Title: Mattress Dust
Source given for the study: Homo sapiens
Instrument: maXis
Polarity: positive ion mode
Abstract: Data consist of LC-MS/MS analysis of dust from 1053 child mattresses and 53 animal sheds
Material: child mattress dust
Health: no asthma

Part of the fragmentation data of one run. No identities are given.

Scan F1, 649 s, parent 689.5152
689.515 56
687.951 14
687.450 52
686.949 100
686.728 6
686.448 79
165.057 7

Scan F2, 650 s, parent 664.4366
664.436 100
662.923 2
662.422 3
661.475 2
657.364 3
377.214 2
333.187 3
188.103 3
177.113 5
166.089 2
144.077 7
133.086 6

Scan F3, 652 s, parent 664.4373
664.437 100
662.476 4
661.485 11
660.481 3
421.237 3
377.212 3
333.193 3
188.105 3
177.110 3
166.095 3
144.078 5
133.086 3

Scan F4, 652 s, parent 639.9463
421.240 41
378.216 31
377.209 56
333.191 40
311.287 39
221.139 48
188.104 35
177.113 63
166.090 51
144.075 68
133.087 100
111.117 31

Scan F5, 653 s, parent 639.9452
471.330 45
421.241 36
333.189 75
331.170 39
285.285 30
232.127 25
221.138 69
210.115 31
188.103 27
177.111 84
171.133 27
166.089 99
144.077 73
133.087 100

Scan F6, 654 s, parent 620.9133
620.910 100
618.451 4
613.330 3
507.281 3
471.332 4
378.219 3
289.161 4
221.138 5
177.112 9
166.089 9
144.074 5
133.088 5

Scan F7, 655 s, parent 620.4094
620.410 100
618.451 2
617.440 2
499.358 2
443.279 2
419.224 2
377.216 3
333.188 2
188.104 2
177.110 6
166.088 4
144.076 5
133.088 5
117.090 2

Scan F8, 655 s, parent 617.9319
615.444 100
569.300 5
421.241 6
377.211 11
375.211 6
333.188 5
221.139 14
210.120 5
188.104 7
177.113 13
166.093 10
144.077 7
134.087 6
133.085 19

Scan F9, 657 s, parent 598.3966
598.397 100
421.243 2
333.190 2
210.117 2
188.105 2
177.109 3
166.091 2
144.078 5
133.086 2

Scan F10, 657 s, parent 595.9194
569.313 36
485.338 26
421.242 48
419.226 51
377.215 43
333.187 57
243.118 36
221.136 49
188.101 31
177.111 72
166.087 34
146.093 33
144.077 100
133.086 87

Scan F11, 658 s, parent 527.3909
527.390 100
524.851 2

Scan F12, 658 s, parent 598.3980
598.395 100
329.308 9
221.135 6
177.110 6
166.087 12
144.079 19
133.086 12

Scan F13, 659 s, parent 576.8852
576.885 100
295.307 5
221.142 5
177.112 10
144.077 12
133.087 9

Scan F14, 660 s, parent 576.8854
576.885 100
377.216 6
295.309 7
166.090 7
144.081 6
133.083 6

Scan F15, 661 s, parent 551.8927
525.284 23
499.368 22
471.325 20
469.348 21
419.228 24
377.218 33
333.185 30
221.139 36
210.110 31
188.098 30
177.112 67
166.087 30
144.077 100
133.086 34

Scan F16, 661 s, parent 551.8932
419.224 32
377.213 58
333.193 35
177.113 100
166.091 28
144.076 65
133.086 83
122.063 34
117.091 21

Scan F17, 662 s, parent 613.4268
613.427 100
611.442 3

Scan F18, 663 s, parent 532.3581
532.359 100
525.280 6
482.272 2
479.245 3
437.240 3
421.238 4
377.208 5
177.112 8
166.090 3
144.077 3
133.087 7

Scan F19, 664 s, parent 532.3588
532.356 100
525.289 9
485.330 5
421.237 5
377.206 6
333.186 4
177.113 4
166.091 5
144.077 6
133.087 6

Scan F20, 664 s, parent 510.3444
510.343 100
508.544 7
481.264 4
221.141 4
166.096 5
144.078 5
133.087 6

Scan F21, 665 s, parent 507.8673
481.263 68
421.234 94
221.142 95
177.113 95
133.088 100

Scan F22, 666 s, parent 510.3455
510.345 100
377.213 4
177.113 6
166.094 4
144.078 5
133.086 7

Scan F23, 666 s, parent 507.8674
481.261 28
377.217 28
333.184 51
177.113 43
166.089 28
144.078 75
133.084 100

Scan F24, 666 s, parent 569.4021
569.402 100
568.384 4

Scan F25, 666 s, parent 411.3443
411.344 100
396.417 2

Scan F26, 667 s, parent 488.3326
488.331 100
177.110 10

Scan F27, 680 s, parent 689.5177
689.515 100

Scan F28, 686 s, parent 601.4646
601.464 100
599.447 15

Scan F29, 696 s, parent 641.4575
641.458 100
640.951 4

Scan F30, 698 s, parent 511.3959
511.396 100

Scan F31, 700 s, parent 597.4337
597.434 100

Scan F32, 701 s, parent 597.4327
597.435 100
595.450 3
207.102 4
177.086 6
163.075 4

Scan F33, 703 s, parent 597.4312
597.433 100

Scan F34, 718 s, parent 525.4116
525.410 100
523.591 8
523.361 7
522.593 16

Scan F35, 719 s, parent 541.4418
541.438 12
539.416 5
538.878 5
242.138 6
241.139 10
196.101 5
195.099 51
181.121 5
166.090 10
165.089 100
136.060 5

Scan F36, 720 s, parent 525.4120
525.411 100
523.599 10
523.379 6
522.601 8

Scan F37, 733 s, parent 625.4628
625.463 100

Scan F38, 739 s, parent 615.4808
521.418 7
315.179 7
283.150 7
269.138 16
254.148 5
253.140 24
239.125 12
209.110 4
208.102 8
207.099 75
178.093 15
177.089 100
164.076 5
163.073 43

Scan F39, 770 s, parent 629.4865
521.418 5
329.194 9
284.152 3
283.151 22
254.142 3
253.140 15
223.125 2
208.102 7
207.099 72
193.119 3
178.091 8
177.089 100

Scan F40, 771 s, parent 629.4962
522.422 3
521.418 8
330.199 3
329.194 10
284.154 5
283.152 31
254.145 3
253.141 17
223.130 3
208.102 10
207.100 95
193.121 3
178.091 10
177.090 100

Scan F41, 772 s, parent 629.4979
521.419 6
329.194 12
284.155 4
283.152 23
254.146 3
253.142 17
223.131 4
208.103 9
207.101 87
193.121 2
178.092 12
177.090 100

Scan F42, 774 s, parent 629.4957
521.420 4
330.194 3
329.194 12
284.153 3
283.150 25
253.143 18
223.128 6
208.101 12
207.100 81
193.123 4
178.091 8
177.089 100

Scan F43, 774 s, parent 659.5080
521.416 10
329.194 12
284.158 8
283.151 14
254.141 6
253.142 23
208.102 5
207.099 52
178.092 5
177.088 100
